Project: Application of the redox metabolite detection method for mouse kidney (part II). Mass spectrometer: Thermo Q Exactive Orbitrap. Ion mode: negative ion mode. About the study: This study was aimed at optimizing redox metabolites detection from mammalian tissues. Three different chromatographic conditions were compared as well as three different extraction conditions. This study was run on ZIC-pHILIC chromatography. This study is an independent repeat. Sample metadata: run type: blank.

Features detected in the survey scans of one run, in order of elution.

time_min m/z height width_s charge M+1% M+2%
7.22 277.931 2.6e4 15 - - -
7.22 353.201 2.6e4 16 - - -
7.22 542.794 2.4e4 13 - - -
7.25 94.984 5.2e4 10 - - -
7.25 100.961 4.1e4 16 - - -
7.25 96.009 2.8e4 13 - - -
7.25 239.104 2.5e4 3 - - -
7.25 187.061 2.5e4 6 - - -
7.25 145.087 2.4e4 6 - - -
7.25 277.144 2.4e4 7 - - -
7.27 362.866 2.5e4 7 - - -
7.27 132.924 2.5e4 6 - - -
7.30 173.082 3.0e4 13 - - -
7.30 151.077 2.8e4 10 - - -
7.30 337.898 2.8e4 4 - - -
7.32 476.821 3.4e4 3 - - -
7.32 131.071 3.0e4 9 - - -
7.32 123.056 2.8e4 6 - - -
7.32 361.888 2.8e4 6 - - -
7.32 242.873 2.5e4 12 - - -
7.32 300.911 2.5e4 4 - - -
7.35 187.098 5.3e4 33 - - -
7.35 336.870 4.7e4 5 - - -
7.35 91.040 4.5e4 69 - - -
7.35 210.932 3.6e4 19 - - -
7.35 223.076 2.7e4 3 - - -
7.35 93.019 2.6e4 6 - - -
7.35 327.181 2.4e4 4 - - -
7.37 112.999 5.4e4 54 - - -
7.37 234.921 3.3e4 7 - - -
7.37 431.031 3.1e4 4 - - -
7.37 168.050 3.1e4 13 - - -
7.37 199.098 2.8e4 16 - - -
7.37 421.855 2.8e4 4 - - -
7.37 236.125 2.5e4 6 - - -
7.40 133.066 3.4e4 9 - - -
7.40 137.987 3.0e4 7 - - -
7.40 256.891 3.0e4 4 - - -
7.40 214.833 2.8e4 10 - - -
7.40 242.104 2.6e4 9 - - -
